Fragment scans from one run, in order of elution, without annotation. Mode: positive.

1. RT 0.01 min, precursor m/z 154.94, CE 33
94.82: 3 | 98.87: 2 | 107.88: 3 | 109.02: 11 | 110.05: 6 | 110.97: 2 | 121.85: 3 | 122.91: 3 | 127.02: 3 | 135.82: 50 | 136.83: 100 | 137.82: 5 | 155.02: 5

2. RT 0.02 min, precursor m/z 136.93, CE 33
117.88: 2 | 118.94: 100 | 136.91: 3

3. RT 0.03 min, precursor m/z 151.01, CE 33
88.94: 2 | 106.96: 2 | 108.98: 3 | 122.07: 8 | 123.03: 51 | 124.12: 4 | 131.24: 4 | 131.97: 19 | 132.87: 100 | 150.98: 23

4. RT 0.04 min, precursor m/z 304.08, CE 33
199.08: 18 | 285.62: 3 | 286.91: 100

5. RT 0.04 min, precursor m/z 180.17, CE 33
122.91: 3 | 132.11: 10 | 132.93: 83 | 133.98: 100 | 134.99: 19 | 146.95: 8 | 151.15: 4 | 152.07: 3 | 160.99: 9 | 162.48: 40 | 163.11: 85 | 180.04: 3

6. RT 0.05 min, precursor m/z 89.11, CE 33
60.91: 24 | 71.00: 1 | 88.96: 100

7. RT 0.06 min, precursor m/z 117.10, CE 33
60.31: 6 | 60.93: 49 | 69.98: 6 | 71.90: 10 | 73.96: 9 | 74.99: 6 | 83.84: 100 | 84.91: 21 | 87.94: 9 | 89.00: 7 | 97.91: 12 | 98.95: 44 | 99.83: 17 | 117.05: 71

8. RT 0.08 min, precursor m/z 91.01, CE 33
60.89: 2 | 61.82: 2 | 62.92: 1 | 72.89: 16 | 90.90: 100

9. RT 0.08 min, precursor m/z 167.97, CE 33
120.96: 27 | 122.12: 16 | 123.08: 3 | 131.02: 3 | 134.89: 7 | 136.11: 3 | 138.96: 10 | 139.89: 11 | 148.91: 29 | 149.81: 100 | 151.00: 54

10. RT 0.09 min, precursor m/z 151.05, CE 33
88.99: 6 | 105.00: 3 | 106.99: 7 | 108.94: 7 | 121.98: 15 | 122.99: 100 | 123.88: 14 | 131.08: 6 | 131.85: 62 | 132.92: 54 | 133.94: 4 | 151.04: 35

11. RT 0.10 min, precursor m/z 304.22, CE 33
199.19: 18 | 285.92: 9 | 286.94: 100

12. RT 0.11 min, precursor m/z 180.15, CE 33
123.01: 4 | 131.96: 8 | 132.92: 69 | 133.95: 82 | 135.02: 22 | 136.14: 2 | 146.95: 3 | 151.03: 6 | 152.05: 3 | 161.11: 11 | 162.14: 21 | 163.08: 100 | 180.04: 3

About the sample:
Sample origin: Nicotiana tabacum
This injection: material: leaf; strain: White Burley; method: LC-MS positive ion mode, Thermo LTQ
Title: M-CMV infected Nicotiana tabacum
